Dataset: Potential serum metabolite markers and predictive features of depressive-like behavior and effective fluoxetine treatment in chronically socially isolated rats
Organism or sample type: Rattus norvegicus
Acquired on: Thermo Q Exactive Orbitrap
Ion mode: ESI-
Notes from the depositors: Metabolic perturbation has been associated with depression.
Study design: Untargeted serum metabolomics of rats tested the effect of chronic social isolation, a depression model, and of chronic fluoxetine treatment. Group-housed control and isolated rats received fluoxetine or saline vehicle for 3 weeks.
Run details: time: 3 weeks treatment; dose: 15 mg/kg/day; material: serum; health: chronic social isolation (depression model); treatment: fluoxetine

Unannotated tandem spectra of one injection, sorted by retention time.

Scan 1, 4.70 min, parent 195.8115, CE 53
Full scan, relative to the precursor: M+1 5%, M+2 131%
70.135 240
78.717 244
84.160 266
85.198 268
118.749 270
119.797 348
122.148 257
132.293 261
160.843 999
172.336 295
195.812 422

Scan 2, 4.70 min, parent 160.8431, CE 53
70.003 762
73.069 750
98.037 973
160.845 999

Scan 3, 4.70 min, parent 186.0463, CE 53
91.976 912
114.025 724
127.172 333
137.970 321
186.046 999

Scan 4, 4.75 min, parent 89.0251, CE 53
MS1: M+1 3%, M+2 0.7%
71.014 28
87.010 20
89.025 999

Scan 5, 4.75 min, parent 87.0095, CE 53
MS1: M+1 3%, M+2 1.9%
51.215 127
75.095 138
87.009 999

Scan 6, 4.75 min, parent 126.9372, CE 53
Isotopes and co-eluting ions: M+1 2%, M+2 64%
50.014 361
58.942 390
82.947 999
112.152 546

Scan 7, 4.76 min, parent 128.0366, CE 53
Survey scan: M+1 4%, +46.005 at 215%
50.997 320
52.084 410
113.630 406
120.868 486
128.037 999

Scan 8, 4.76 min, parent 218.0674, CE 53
58.888 634
69.084 814
83.988 585
190.162 801
218.067 999

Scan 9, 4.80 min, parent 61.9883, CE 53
61.988 999

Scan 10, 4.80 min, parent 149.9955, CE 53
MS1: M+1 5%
53.447 497
57.224 669
89.475 791
106.006 999
134.359 726
149.996 882

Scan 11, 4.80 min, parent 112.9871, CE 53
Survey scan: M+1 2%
67.084 76
68.996 999
69.034 184
72.955 69
79.881 72
82.046 87

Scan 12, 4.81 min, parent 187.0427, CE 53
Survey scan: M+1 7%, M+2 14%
80.013 66
101.961 71
115.022 999
187.043 705

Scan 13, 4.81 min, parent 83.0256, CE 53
50.515 216
59.686 188
66.809 157
74.666 189
81.215 190
83.026 999

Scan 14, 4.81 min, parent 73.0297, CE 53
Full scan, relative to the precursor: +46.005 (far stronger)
59.732 644
60.051 522
65.762 569
73.030 999

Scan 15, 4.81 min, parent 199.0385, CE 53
54.282 652
54.630 721
65.722 730
69.373 959
76.241 872
80.447 999
84.124 887
95.217 889
99.103 830
106.422 748
126.472 902

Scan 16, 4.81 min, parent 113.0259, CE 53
68.996 999
69.287 98
75.511 85
86.237 83
91.973 135

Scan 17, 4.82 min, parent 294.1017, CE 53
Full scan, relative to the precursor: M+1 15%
79.958 999
80.966 321
91.975 273
106.982 196
113.997 189
116.987 165
125.100 151
155.032 145
220.162 156
280.124 186
294.102 748

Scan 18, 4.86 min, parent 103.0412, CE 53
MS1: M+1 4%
57.034 703
59.014 646
59.987 264
73.030 368
103.041 999

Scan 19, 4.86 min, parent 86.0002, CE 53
66.870 148
86.000 999

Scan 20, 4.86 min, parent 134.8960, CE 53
91.975 230
99.927 415
134.896 999

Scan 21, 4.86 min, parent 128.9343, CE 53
58.573 811
59.342 840
73.539 988
83.167 916
85.030 966
113.538 999

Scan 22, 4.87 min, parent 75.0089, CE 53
54.530 212
61.746 197
71.264 286
71.999 237
75.009 999

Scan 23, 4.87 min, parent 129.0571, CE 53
55.080 390
58.030 537
67.036 490
84.997 400
88.041 999
101.998 451
119.833 493

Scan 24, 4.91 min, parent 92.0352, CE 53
54.288 125
54.473 129
59.302 143
63.772 170
67.167 142
67.430 147
78.502 139
78.824 145
92.035 999

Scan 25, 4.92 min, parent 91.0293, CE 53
59.224 245
59.460 247
84.186 277
91.030 999

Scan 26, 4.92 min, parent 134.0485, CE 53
60.932 119
74.881 137
92.026 166
107.038 398
134.049 999

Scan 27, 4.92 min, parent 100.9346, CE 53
59.101 623
64.411 513
69.232 554
72.154 568
82.507 554
100.935 999

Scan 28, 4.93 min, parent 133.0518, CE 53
51.173 999

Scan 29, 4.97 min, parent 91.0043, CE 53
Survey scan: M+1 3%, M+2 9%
63.489 821
65.963 976
79.509 907
85.804 999
88.368 929

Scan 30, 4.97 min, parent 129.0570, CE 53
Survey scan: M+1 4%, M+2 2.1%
73.105 439
84.943 999
84.997 364
108.886 456
